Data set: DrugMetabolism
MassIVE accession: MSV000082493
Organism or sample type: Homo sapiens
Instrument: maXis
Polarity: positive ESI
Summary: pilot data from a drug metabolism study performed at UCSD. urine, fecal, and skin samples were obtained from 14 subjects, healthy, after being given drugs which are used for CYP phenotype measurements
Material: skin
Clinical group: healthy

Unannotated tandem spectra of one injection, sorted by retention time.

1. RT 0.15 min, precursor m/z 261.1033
n	mass	intensity
1	177.9570	61
2	201.1823	76
3	233.0684	61
4	233.1207	100
5	248.0187	79

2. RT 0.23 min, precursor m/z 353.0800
n	mass	intensity
1	127.0350	6
2	182.0326	8
3	189.0221	6
4	191.0370	22
5	200.0427	6
6	203.0538	9
7	219.0276	5
8	242.0553	18
9	256.0421	5
10	263.0594	14
11	264.0781	7
12	272.0659	100
13	280.9550	6
14	281.0640	14

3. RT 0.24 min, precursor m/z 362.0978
n	mass	intensity
1	145.0477	10
2	163.0578	10
3	183.0484	7
4	185.0400	35
5	191.0380	10
6	192.0539	9
7	200.0430	18
8	203.0509	100
9	263.0597	9
10	272.0668	14
11	273.0829	19
12	279.0384	6
13	281.0707	27
14	362.1021	8

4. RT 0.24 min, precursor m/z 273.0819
n	mass	intensity
1	85.0237	92
2	127.0355	56
3	143.0191	53
4	145.0470	71
5	173.0251	34
6	174.0423	50
7	183.0498	87
8	185.0293	33
9	191.0399	38
10	192.0534	100
11	200.0438	43
12	203.0392	80
13	233.0520	36
14	263.0601	91

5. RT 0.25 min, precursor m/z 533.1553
n	mass	intensity
1	145.0479	7
2	191.0366	10
3	200.0429	18
4	209.0487	7
5	245.0524	7
6	264.0768	13
7	272.0659	36
8	273.0809	30
9	281.0710	51
10	353.0929	13
11	354.1087	71
12	355.1066	20
13	362.0976	100
14	443.1254	25

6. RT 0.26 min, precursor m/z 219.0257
n	mass	intensity
1	105.0305	12
2	147.0161	11
3	156.0735	10
4	163.0269	11
5	179.0158	10
6	190.0447	10
7	191.0387	14
8	192.0510	13
9	195.2500	10
10	200.0442	31
11	201.0858	13
12	202.0092	12
13	203.9787	10
14	219.0286	100

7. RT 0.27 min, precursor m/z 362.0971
n	mass	intensity
1	85.0227	21
2	127.0365	31
3	145.0465	47
4	163.0587	37
5	185.0408	47
6	191.0362	21
7	192.0539	20
8	200.0426	43
9	203.0503	100
10	263.0589	19
11	272.0645	40
12	273.0815	52
13	281.0701	82
14	362.0975	20

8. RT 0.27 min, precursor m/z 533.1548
n	mass	intensity
1	191.0381	10
2	200.0419	14
3	209.0470	10
4	245.0511	10
5	264.0771	15
6	272.0661	25
7	273.0817	23
8	281.0714	46
9	353.0933	11
10	354.1089	62
11	355.1084	18
12	362.0983	100
13	363.0976	8
14	443.1242	19

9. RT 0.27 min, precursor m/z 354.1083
n	mass	intensity
1	85.0225	50
2	127.0375	37
3	145.0466	74
4	163.0597	43
5	173.0827	32
6	184.0489	35
7	200.0401	40
8	203.0443	41
9	245.0512	64
10	263.0586	49
11	264.0730	70
12	272.0640	71
13	273.0809	100
14	281.0742	65

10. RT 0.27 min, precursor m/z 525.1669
n	mass	intensity
1	145.0471	30
2	163.0581	26
3	182.0790	32
4	263.0624	26
5	264.0737	47
6	272.0659	44
7	273.0807	62
8	281.0701	24
9	345.1004	18
10	353.0909	63
11	354.1079	73
12	355.1029	26
13	362.0987	21
14	365.1042	100

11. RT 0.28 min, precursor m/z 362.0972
n	mass	intensity
1	85.0212	18
2	127.0362	47
3	145.0477	55
4	163.0578	42
5	185.0400	20
6	191.0381	29
7	192.0526	12
8	200.0434	48
9	203.0506	100
10	209.0469	12
11	272.0624	38
12	273.0785	27
13	279.0413	16
14	281.0707	52

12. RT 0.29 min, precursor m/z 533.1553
n	mass	intensity
1	200.0435	11
2	219.0154	5
3	264.0731	6
4	272.0621	21
5	273.0802	9
6	279.0334	5
7	281.0714	45
8	353.0889	11
9	354.1103	27
10	355.1097	13
11	362.0972	100
12	363.1016	9
13	364.0914	6
14	443.1219	18

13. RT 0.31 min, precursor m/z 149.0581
n	mass	intensity
1	84.0388	12
2	93.0132	1
3	102.0518	11
4	104.0515	3
5	105.0301	6
6	106.0425	2
7	107.0102	2
8	119.0117	2
9	127.0130	2
10	130.0471	20
11	130.0925	2
12	132.0990	2
13	133.0289	5
14	149.0576	100

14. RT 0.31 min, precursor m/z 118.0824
n	mass	intensity
1	91.0184	12
2	106.0264	7
3	118.0818	100

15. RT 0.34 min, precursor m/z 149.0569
n	mass	intensity
1	84.0368	2
2	102.0509	6
3	104.0503	10
4	105.0276	14
5	106.0300	2
6	113.0326	3
7	118.9951	2
8	128.0181	2
9	130.0439	10
10	130.0858	2
11	131.0301	2
12	133.0273	13
13	134.0320	2
14	149.0572	100

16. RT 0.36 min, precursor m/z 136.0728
n	mass	intensity
1	86.9997	5
2	91.0494	21
3	109.0244	4
4	109.0623	8
5	119.0411	15
6	133.0289	3
7	136.0737	100

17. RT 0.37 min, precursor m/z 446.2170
n	mass	intensity
1	86.0917	17
2	132.0988	100
3	133.1043	6
4	149.0588	14
5	152.0546	4

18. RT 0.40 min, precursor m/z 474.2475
n	mass	intensity
1	86.0921	27
2	132.0992	100
3	163.0736	22
4	185.0405	4
5	191.0579	4
6	197.0617	4
7	261.1472	5
8	323.0039	4
9	337.1098	7
10	338.1090	4
11	344.1597	4
12	357.0964	6
13	358.0400	4
14	383.0939	4

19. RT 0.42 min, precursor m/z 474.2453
n	mass	intensity
1	86.0918	22
2	127.0331	5
3	132.0748	5
4	132.0986	100
5	133.1044	8
6	163.0390	6
7	163.0697	12
8	195.0851	5
9	210.0827	5
10	239.0496	5
11	283.0696	6
12	286.9971	5
13	291.0418	5
14	337.1009	5

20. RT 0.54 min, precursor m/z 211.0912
n	mass	intensity
1	86.0939	5
2	105.0299	24
3	119.0729	4
4	149.0581	100
5	150.0569	13
6	159.1337	5
7	160.9863	5
8	177.0020	5
9	179.0989	4
10	188.9848	4
11	191.0190	4
12	200.0003	6
13	200.0263	5
14	211.0877	14

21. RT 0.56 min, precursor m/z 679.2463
n	mass	intensity
1	256.0804	7
2	258.1049	6
3	295.0847	5
4	325.0403	7
5	337.1056	36
6	365.1350	100
7	366.1398	31
8	367.1429	11
9	377.9912	7
10	411.0594	7
11	536.5550	6
12	543.9934	6
13	581.2172	5
14	583.0872	5

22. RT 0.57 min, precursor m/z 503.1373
n	mass	intensity
1	91.0343	7
2	185.0441	7
3	212.9790	8
4	259.0929	8
5	319.0705	7
6	325.0860	8
7	326.2086	7
8	337.1077	7
9	340.0825	8
10	341.0850	33
11	365.0372	9
12	426.8890	7
13	488.1084	7
14	503.1405	100

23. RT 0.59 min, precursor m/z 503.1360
n	mass	intensity
1	177.0250	5
2	192.1220	5
3	282.1071	5
4	284.9112	5
5	290.0035	5
6	307.9886	5
7	325.0771	9
8	326.2818	5
9	338.0977	5
10	340.0763	7
11	341.0820	18
12	420.0952	5
13	500.1246	5
14	503.1392	100

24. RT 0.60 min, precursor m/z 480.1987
n	mass	intensity
1	114.1003	6
2	120.0740	22
3	166.0842	100
4	167.0899	16
5	188.0619	5
6	201.0241	6
7	238.1111	6
8	244.9376	7
9	261.1082	5
10	268.1583	6
11	270.0059	8
12	331.2267	7
13	337.1016	7
14	401.0460	7

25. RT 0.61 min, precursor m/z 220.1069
n	mass	intensity
1	82.0550	7
2	94.0606	21
3	95.0545	9
4	117.0669	6
5	159.0183	8
6	175.8889	7
7	176.1163	100
8	177.1133	19
9	185.0069	6
10	195.9537	8
11	206.9250	8
12	212.1148	7
13	213.0430	8
14	220.1066	22

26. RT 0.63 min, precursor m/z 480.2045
n	mass	intensity
1	109.0717	7
2	120.0786	17
3	166.0844	100
4	167.0878	15
5	168.0854	7
6	197.0780	5
7	198.0116	7
8	199.0553	6
9	254.0579	6
10	278.9647	7
11	337.1012	11
12	434.0647	6
13	462.0934	6
14	477.1620	6

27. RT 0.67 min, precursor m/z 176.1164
n	mass	intensity
1	95.0576	11
2	100.0421	10
3	116.0684	6
4	129.0177	6
5	129.1084	6
6	131.9914	5
7	143.0685	4
8	145.0158	5
9	150.0134	5
10	152.9507	5
11	155.9841	4
12	157.0882	7
13	170.9598	6
14	176.1163	100

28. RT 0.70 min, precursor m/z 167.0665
n	mass	intensity
1	120.0772	100
2	121.0797	13
3	167.0652	10

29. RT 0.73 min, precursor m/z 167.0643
n	mass	intensity
1	84.9549	13
2	85.0604	6
3	105.0343	4
4	109.0622	4
5	120.0442	4
6	120.0581	8
7	120.0790	64
8	121.0796	12
9	125.9642	5
10	125.9882	6
11	131.0440	5
12	153.0423	6
13	155.0450	9
14	167.0676	100

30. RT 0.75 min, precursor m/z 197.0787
n	mass	intensity
1	83.9259	7
2	119.0486	10
3	131.9693	8
4	134.0813	8
5	137.0548	7
6	152.0405	12
7	158.0036	11
8	169.1299	5
9	172.9419	10
10	197.0784	100

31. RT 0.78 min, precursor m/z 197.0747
n	mass	intensity
1	91.0481	8
2	105.0306	7
3	109.0608	8
4	127.9792	11
5	137.0555	26
6	150.9501	8
7	160.0337	12
8	161.0965	9
9	164.9953	10
10	172.9722	12
11	173.0102	8
12	176.1143	9
13	177.9720	8
14	197.0765	100

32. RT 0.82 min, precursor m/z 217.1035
n	mass	intensity
1	95.0427	5
2	105.0304	12
3	136.9339	6
4	162.9738	5
5	174.9936	4
6	178.9988	5
7	179.0278	5
8	181.0872	5
9	195.0464	11
10	196.0479	10
11	198.0453	5
12	198.2203	6
13	204.0536	10
14	217.1056	100

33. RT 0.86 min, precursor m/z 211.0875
n	mass	intensity
1	105.0288	73
2	106.0355	7
3	133.0762	8
4	140.0426	11
5	146.0598	10
6	146.9752	7
7	149.0564	100
8	150.0310	7
9	150.9995	6
10	165.9433	6
11	195.1296	6
12	209.0458	11

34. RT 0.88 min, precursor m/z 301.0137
n	mass	intensity
1	116.0675	10
2	157.0924	18
3	158.9681	10
4	185.0829	12
5	186.0922	16
6	187.0063	10
7	195.7787	9
8	204.0299	15
9	215.9722	9
10	221.0598	100
11	222.0618	12
12	223.0576	24
13	233.9204	11
14	301.0124	15

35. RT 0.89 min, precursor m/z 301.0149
n	mass	intensity
1	157.0824	15
2	169.0446	7
3	169.9924	5
4	185.0791	6
5	186.0912	24
6	192.9082	6
7	204.0364	11
8	221.0113	9
9	221.0588	100
10	222.0601	23
11	223.0529	37
12	281.0626	6
13	299.0000	8
14	301.0145	23

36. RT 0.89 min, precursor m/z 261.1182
n	mass	intensity
1	85.0610	49
2	96.0799	73
3	111.0766	53
4	151.0322	47
5	171.0020	58
6	196.9927	51
7	197.0824	82
8	216.1188	53
9	219.0453	64
10	227.1884	62
11	229.0415	69
12	243.1381	100
13	245.0696	51
14	259.0323	76

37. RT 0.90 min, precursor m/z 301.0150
n	mass	intensity
1	167.0687	4
2	185.0800	5
3	186.0870	27
4	200.0479	5
5	202.9900	6
6	204.0347	4
7	221.0589	100
8	222.0587	11
9	223.0561	23
10	301.0184	7

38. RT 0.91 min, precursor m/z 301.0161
n	mass	intensity
1	97.0248	4
2	147.0730	4
3	185.0818	11
4	186.0886	17
5	197.9949	4
6	202.1110	4
7	204.0302	8
8	221.0585	100
9	222.0575	14
10	222.9454	4
11	223.0562	27
12	224.0545	4
13	299.1270	5
14	301.0137	18

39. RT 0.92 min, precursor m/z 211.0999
n	mass	intensity
1	81.0649	6
2	84.9576	7
3	103.0355	5
4	105.0288	12
5	119.0801	6
6	135.0369	5
7	149.0586	100
8	150.0627	16
9	153.0933	6
10	165.0889	5
11	169.9991	6
12	181.9126	6
13	194.1187	9
14	209.0475	7

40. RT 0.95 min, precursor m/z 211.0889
n	mass	intensity
1	97.0965	10
2	105.0312	37
3	125.9819	11
4	135.9889	8
5	149.0559	100
6	150.0602	11
7	160.9901	6
8	177.1077	8
9	190.9539	6
10	194.0885	10
11	195.1180	7
12	199.1013	12
13	207.0495	9
14	211.0928	35

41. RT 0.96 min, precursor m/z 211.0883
n	mass	intensity
1	105.0287	20
2	123.0438	6
3	133.0789	6
4	149.0564	100
5	150.0618	21
6	151.0956	5
7	159.0056	6
8	162.0023	5
9	168.9738	5
10	181.0442	5
11	186.9647	5
12	187.0261	5
13	205.0520	5
14	211.0921	32

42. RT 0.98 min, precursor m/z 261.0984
n	mass	intensity
1	97.0240	61
2	132.0974	100
3	135.0676	57
4	149.0194	83
5	177.0038	61
6	191.0579	87
7	196.1403	63
8	197.1283	87
9	202.0482	65
10	210.9600	78
11	237.0533	61
12	237.0818	89
13	243.1346	78
14	259.1210	57

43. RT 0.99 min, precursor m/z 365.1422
n	mass	intensity
1	105.0165	16
2	209.0674	21
3	219.0171	17
4	219.0402	15
5	232.0786	16
6	233.0767	100
7	242.1093	14
8	243.0980	21
9	253.0479	12
10	299.0680	14
11	325.8855	12
12	327.2496	11
13	345.2510	15
14	359.8195	11

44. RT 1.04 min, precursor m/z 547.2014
n	mass	intensity
1	233.0734	13
2	247.9456	7
3	279.1366	5
4	322.9752	6
5	331.0668	6
6	337.0204	8
7	337.1046	100
8	338.1087	34
9	339.1112	5
10	347.0641	5
11	365.1021	8
12	365.1479	7
13	402.1162	5
14	522.0687	6

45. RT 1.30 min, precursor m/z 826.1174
n	mass	intensity
1	188.0682	13
2	205.0957	12
3	267.1184	7
4	334.8153	7
5	337.1011	7
6	475.9936	9
7	485.7605	8
8	516.9419	7
9	566.1132	7
10	579.7410	7
11	622.0265	100
12	623.0404	9
13	637.5875	9
14	665.2817	7

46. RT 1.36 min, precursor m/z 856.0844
n	mass	intensity
1	233.0428	7
2	233.0765	100
3	234.0806	19
4	235.0576	100
5	236.0626	21
6	459.9867	7
7	496.0181	7
8	602.0266	8
9	619.0043	14
10	622.0385	11
11	625.0964	8
12	644.0178	47
13	645.0384	11
14	690.8231	9

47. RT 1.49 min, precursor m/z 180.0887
n	mass	intensity
1	118.0406	5
2	125.0928	14
3	127.0027	6
4	135.0557	5
5	137.0177	5
6	143.1006	5
7	144.0589	6
8	157.9741	5
9	162.0791	10
10	163.0234	5
11	168.0928	7
12	171.0832	100
13	173.0461	4
14	180.0904	54

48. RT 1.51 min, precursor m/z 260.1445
n	mass	intensity
1	85.0588	6
2	86.0921	8
3	125.0895	20
4	132.0962	12
5	143.1038	57
6	162.0840	7
7	171.0845	35
8	171.2189	7
9	171.9309	7
10	180.0891	100
11	184.0157	7
12	199.0705	6
13	239.0836	6
14	243.0277	7

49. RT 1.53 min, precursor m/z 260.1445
n	mass	intensity
1	125.0925	23
2	130.0446	13
3	143.1045	63
4	150.1095	9
5	154.9594	7
6	162.0813	14
7	171.0839	51
8	171.1209	8
9	180.0881	100
10	205.0099	12
11	217.0688	8
12	229.0442	8
13	235.1653	8
14	243.0289	16

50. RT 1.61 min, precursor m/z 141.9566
n	mass	intensity
1	83.0803	43
2	85.0600	77
3	90.9398	12
4	97.0987	69
5	107.0818	53
6	109.0338	15
7	118.0423	12
8	125.0599	17
9	125.0910	100
10	127.0484	52
11	129.0560	14
12	130.0539	23
13	130.9645	15
14	132.0607	15

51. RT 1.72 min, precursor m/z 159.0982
n	mass	intensity
1	83.0483	8
2	95.0790	7
3	95.9695	8
4	97.0607	36
5	98.0604	8
6	106.9875	11
7	116.9753	13
8	117.9504	8
9	123.0793	20
10	124.9986	21
11	128.9463	8
12	135.9400	8
13	141.0881	100
14	142.0918	12

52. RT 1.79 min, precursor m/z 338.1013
n	mass	intensity
1	105.0297	4
2	179.0653	5
3	181.0459	4
4	181.0821	100
5	182.0909	5
6	182.1000	8
7	183.1011	13
8	248.0860	4
9	263.0800	4
10	272.9246	4
11	290.0607	4
12	291.0703	4
13	330.9083	5
14	336.1527	4

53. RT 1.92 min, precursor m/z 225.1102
n	mass	intensity
1	105.0309	14
2	123.0795	6
3	136.9267	6
4	150.0602	8
5	152.0832	8
6	165.0517	6
7	170.9148	5
8	180.1077	7
9	181.0840	6
10	190.0932	7
11	195.0263	5
12	200.9692	6
13	209.1473	13
14	225.1089	100

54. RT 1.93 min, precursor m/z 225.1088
n	mass	intensity
1	109.0933	5
2	116.9410	5
3	153.0890	7
4	154.9400	6
5	155.9734	7
6	167.1097	8
7	177.9721	5
8	180.0352	6
9	200.9744	8
10	207.0629	6
11	208.9343	8
12	213.9104	7
13	215.0170	9
14	225.1087	100

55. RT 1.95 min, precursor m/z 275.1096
n	mass	intensity
1	86.0262	6
2	129.0548	6
3	144.9827	7
4	149.0966	8
5	203.9465	7
6	217.1008	7
7	223.0898	10
8	241.9508	5
9	257.0643	7
10	257.2452	8
11	259.1758	7
12	261.1985	7
13	269.0652	6
14	275.1093	100

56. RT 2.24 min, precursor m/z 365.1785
n	mass	intensity
1	137.0560	2
2	181.0443	3
3	185.0777	5
4	227.0328	3
5	243.0628	3
6	267.1396	2
7	286.0844	2
8	292.0864	2
9	347.1139	2
10	347.1639	27
11	348.1707	8
12	349.1747	2
13	363.1586	3
14	365.1770	100

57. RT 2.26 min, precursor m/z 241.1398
n	mass	intensity
1	126.9777	6
2	137.0580	8
3	153.0570	9
4	154.0361	7
5	175.0009	6
6	183.0639	7
7	185.1000	8
8	188.0802	6
9	198.1497	10
10	201.0226	11
11	202.0856	8
12	205.1178	10
13	209.1186	8
14	241.1395	100

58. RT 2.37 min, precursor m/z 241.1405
n	mass	intensity
1	81.0665	3
2	99.0429	5
3	118.0813	3
4	124.0363	5
5	124.0773	3
6	126.0517	11
7	132.1003	5
8	136.0268	3
9	165.0951	5
10	195.1416	3
11	197.1215	3
12	222.1011	4
13	223.1118	4
14	241.1398	100

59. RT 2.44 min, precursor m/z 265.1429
n	mass	intensity
1	102.0600	33
2	105.0695	30
3	109.0945	33
4	123.0834	30
5	125.0243	36
6	159.0821	31
7	185.1435	30
8	192.1142	29
9	193.0835	100
10	210.1212	30
11	218.0859	31
12	235.0777	44
13	243.0730	40
14	248.9991	31

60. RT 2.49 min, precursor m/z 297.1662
n	mass	intensity
1	99.0387	8
2	125.0657	8
3	149.0200	8
4	167.0769	8
5	181.1161	10
6	193.0360	11
7	233.0911	7
8	247.0686	9
9	258.0623	7
10	279.1136	13
11	279.1507	11
12	295.1486	8
13	295.1898	8
14	297.1664	100

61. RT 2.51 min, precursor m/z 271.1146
n	mass	intensity
1	127.0903	6
2	135.0743	6
3	143.0969	5
4	150.0638	5
5	157.0616	5
6	163.0711	6
7	182.0772	9
8	207.0622	5
9	211.0901	8
10	215.1262	9
11	225.0760	10
12	252.1283	6
13	255.1247	7
14	271.1158	100

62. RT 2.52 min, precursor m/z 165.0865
n	mass	intensity
1	81.0645	14
2	93.0173	6
3	105.0243	5
4	105.0660	8
5	106.0416	6
6	132.0456	7
7	137.0953	5
8	147.1130	6
9	149.0586	6
10	162.0061	8
11	162.0791	6
12	165.0877	100

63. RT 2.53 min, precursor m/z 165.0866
n	mass	intensity
1	129.1238	5
2	135.0673	5
3	142.0259	8
4	149.0584	6
5	149.9767	4
6	162.0670	7
7	165.0871	100

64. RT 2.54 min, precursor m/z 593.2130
n	mass	intensity
1	137.0563	48
2	281.1344	26
3	283.1464	9
4	320.1011	10
5	337.1015	38
6	349.1568	11
7	353.1927	16
8	365.1396	15
9	417.1539	15
10	431.1555	11
11	575.1890	11
12	591.1636	12
13	591.2111	19
14	593.2213	100

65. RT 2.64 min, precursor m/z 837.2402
n	mass	intensity
1	156.0077	14
2	249.1125	11
3	267.1214	6
4	285.0204	100
5	286.0226	12
6	287.0184	35
7	288.0229	4

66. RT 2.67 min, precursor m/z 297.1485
n	mass	intensity
1	107.0468	21
2	131.0434	14
3	132.0542	27
4	133.0603	33
5	139.0499	18
6	199.0738	21
7	212.0808	13
8	223.0706	14
9	237.0890	10
10	253.1219	12
11	279.1386	100
12	280.1394	24
13	295.1630	43
14	297.1523	64

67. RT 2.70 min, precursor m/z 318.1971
n	mass	intensity
1	80.0507	16
2	89.0556	23
3	133.0823	23
4	149.0599	15
5	150.0591	14
6	155.0954	11
7	167.0681	14
8	231.0791	21
9	240.0817	100
10	241.0987	10
11	261.0894	10
12	267.0852	14
13	288.0901	12
14	297.0980	65

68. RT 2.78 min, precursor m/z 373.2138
n	mass	intensity
1	109.0962	9
2	119.0822	8
3	133.0868	4
4	135.1133	29
5	137.0911	3
6	151.1425	5
7	175.1460	15
8	193.1560	36
9	194.1598	4
10	211.1680	100
11	212.1711	12

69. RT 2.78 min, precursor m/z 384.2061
n	mass	intensity
1	133.0806	8
2	141.0936	6
3	146.0940	8
4	155.1021	8
5	224.1389	7
6	267.1202	8
7	268.1152	6
8	273.1256	6
9	281.0481	7
10	309.1081	6
11	329.1365	6
12	331.1896	7
13	382.2052	8
14	384.2059	100

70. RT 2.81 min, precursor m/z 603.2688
n	mass	intensity
1	227.0586	9
2	245.0682	12
3	263.0804	15
4	415.1640	100
5	416.1675	22
6	417.1674	5
7	433.1735	5

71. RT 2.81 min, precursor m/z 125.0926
n	mass	intensity
1	81.0654	22
2	85.0598	8
3	97.0983	14
4	125.0931	100

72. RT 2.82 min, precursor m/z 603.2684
n	mass	intensity
1	209.0814	3
2	227.0563	4
3	245.0694	10
4	263.0797	10
5	291.1192	6
6	337.1611	3
7	365.1354	5
8	415.1635	100
9	416.1685	29
10	417.1655	4
11	433.1741	6

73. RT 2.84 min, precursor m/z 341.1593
n	mass	intensity
1	153.0514	6
2	155.0342	7
3	163.0718	8
4	169.0476	100
5	170.0543	63
6	171.0586	8
7	181.0480	12
8	245.1187	7
9	273.1128	4
10	291.1265	15
11	305.1416	7
12	339.1812	15
13	339.2140	13
14	341.1549	15

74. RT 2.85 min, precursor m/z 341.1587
n	mass	intensity
1	141.0534	11
2	153.0536	10
3	163.0728	63
4	169.0464	100
5	170.0557	96
6	181.0483	43
7	245.1148	13
8	291.1243	13
9	305.1425	11
10	325.0873	13
11	339.1094	15
12	339.1806	43
13	339.2138	26
14	341.1597	28

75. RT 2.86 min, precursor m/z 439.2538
n	mass	intensity
1	87.0398	20
2	89.0549	100
3	107.0671	17
4	133.0845	79
5	141.0836	15
6	144.0743	48
7	166.0873	83
8	177.1101	45
9	188.1020	51
10	210.1170	15
11	221.1387	34
12	232.1265	18
13	243.1122	17
14	437.2466	71

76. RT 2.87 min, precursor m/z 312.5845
n	mass	intensity
1	149.0563	100
2	173.1328	12
3	181.0459	26
4	195.0795	10
5	199.0754	14
6	211.0712	25
7	223.0741	13
8	237.0905	27
9	251.1049	11
10	259.2016	11
11	277.2152	14
12	279.1367	64
13	295.1344	13
14	297.1398	13

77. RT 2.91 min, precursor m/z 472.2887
n	mass	intensity
1	89.0535	32
2	131.0668	26
3	133.0829	100
4	134.0844	12
5	149.0908	14
6	177.1102	58
7	182.0544	15
8	185.0977	13
9	199.1232	34
10	361.2250	14
11	469.2427	12
12	469.2764	28
13	470.2128	12
14	470.2469	16

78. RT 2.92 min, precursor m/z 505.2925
n	mass	intensity
1	89.0549	87
2	131.0448	26
3	133.0826	100
4	144.0754	48
5	166.0878	75
6	177.1071	33
7	181.0502	18
8	188.1024	63
9	210.1170	57
10	221.1389	17
11	232.1296	35
12	233.0775	19
13	254.1410	26
14	283.1715	21

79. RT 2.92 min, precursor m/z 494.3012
n	mass	intensity
1	87.0400	18
2	89.0553	58
3	133.0840	100
4	151.0391	24
5	155.0980	28
6	177.1104	58
7	199.1250	28
8	221.1382	41
9	233.0774	15
10	281.1348	19
11	283.1502	40
12	491.2608	31
13	491.7641	15
14	492.2486	17

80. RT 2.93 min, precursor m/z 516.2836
n	mass	intensity
1	123.0432	3
2	133.0836	5
3	144.0750	3
4	209.1496	2
5	211.1594	3
6	212.1732	2
7	233.0779	9
8	305.0976	3
9	307.1546	5
10	309.1725	4
11	513.2692	4
12	513.7761	4
13	514.2823	7
14	516.2813	100

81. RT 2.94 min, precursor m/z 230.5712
n	mass	intensity
1	105.0294	100
2	106.0322	9
3	145.0146	6
4	149.0578	28
5	150.0606	13
6	160.9897	12
7	163.0267	10
8	179.0008	22
9	181.0371	8
10	197.0114	33
11	207.0560	14
12	212.0995	3
13	215.0216	29
14	225.0650	14

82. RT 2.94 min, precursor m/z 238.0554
n	mass	intensity
1	81.0272	7
2	82.0330	7
3	105.0290	100
4	106.0316	18
5	149.0579	92
6	150.0619	15
7	163.0743	20
8	180.9763	7
9	182.9815	11
10	195.0071	8
11	208.9544	8
12	212.9835	18
13	213.9858	12
14	215.0147	6

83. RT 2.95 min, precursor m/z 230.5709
n	mass	intensity
1	105.0297	100
2	106.0325	7
3	145.0136	6
4	149.0569	21
5	150.0590	14
6	160.9903	19
7	163.0249	12
8	179.0005	26
9	181.0367	13
10	197.0103	38
11	207.0531	16
12	215.0214	42
13	225.0633	15

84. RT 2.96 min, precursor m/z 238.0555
n	mass	intensity
1	105.0298	100
2	123.0774	7
3	133.0987	7
4	149.0548	63
5	150.0618	11
6	161.0966	8
7	163.0779	13
8	198.9854	6
9	200.9856	15
10	212.1045	6
11	219.1263	8
12	221.0842	7
13	221.1144	28
14	230.9909	8

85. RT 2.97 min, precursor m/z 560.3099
n	mass	intensity
1	89.0555	9
2	133.0826	8
3	233.0728	5
4	251.1608	5
5	347.1328	5
6	349.1656	8
7	349.1987	6
8	351.1781	12
9	352.1788	7
10	549.8342	5
11	557.3044	11
12	557.8015	9
13	557.8341	5
14	560.3123	100

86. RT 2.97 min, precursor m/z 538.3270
n	mass	intensity
1	80.0489	16
2	89.0542	82
3	133.0827	100
4	139.0346	18
5	146.0945	18
6	155.0978	30
7	177.1131	52
8	199.1250	56
9	221.1401	23
10	230.0704	24
11	233.0771	40
12	253.0732	28
13	476.1660	16
14	535.3098	16

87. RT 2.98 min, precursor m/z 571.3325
n	mass	intensity
1	89.0553	65
2	133.0824	89
3	144.0739	97
4	166.0871	76
5	177.1135	37
6	181.0485	67
7	184.0699	85
8	188.1019	59
9	210.1144	44
10	232.1286	44
11	254.1385	40
12	365.1362	100
13	569.3117	36
14	571.3264	38

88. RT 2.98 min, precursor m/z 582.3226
n	mass	intensity
1	133.0809	5
2	181.0461	5
3	188.1027	3
4	210.1152	5
5	267.1607	7
6	281.1340	3
7	421.1501	3
8	571.3323	3
9	571.8374	4
10	579.2629	3
11	579.3147	7
12	579.8274	5
13	580.3504	3
14	582.3235	100

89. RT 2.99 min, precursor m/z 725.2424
n	mass	intensity
1	81.0291	4
2	123.0772	4
3	143.0659	4
4	181.0424	4
5	188.1157	3
6	337.1019	4
7	350.1986	4
8	381.1878	8
9	383.1527	4
10	393.0978	3
11	395.2056	4
12	409.2219	4
13	640.5880	3
14	725.2400	100

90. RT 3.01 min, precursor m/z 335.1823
n	mass	intensity
1	105.0323	1
2	149.0566	3
3	150.0636	2
4	181.0474	3
5	191.0947	1
6	230.0795	2
7	273.1781	1
8	275.1198	2
9	282.1405	1
10	289.1759	1
11	317.1637	1
12	333.1344	2
13	333.1705	10
14	335.1832	100

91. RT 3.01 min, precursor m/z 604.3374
n	mass	intensity
1	89.0535	21
2	124.0788	8
3	133.0828	22
4	155.0968	9
5	175.0949	10
6	177.1112	18
7	199.1216	11
8	221.1391	14
9	243.1495	7
10	335.1888	7
11	337.1083	9
12	365.1292	11
13	593.8497	8
14	604.3381	100
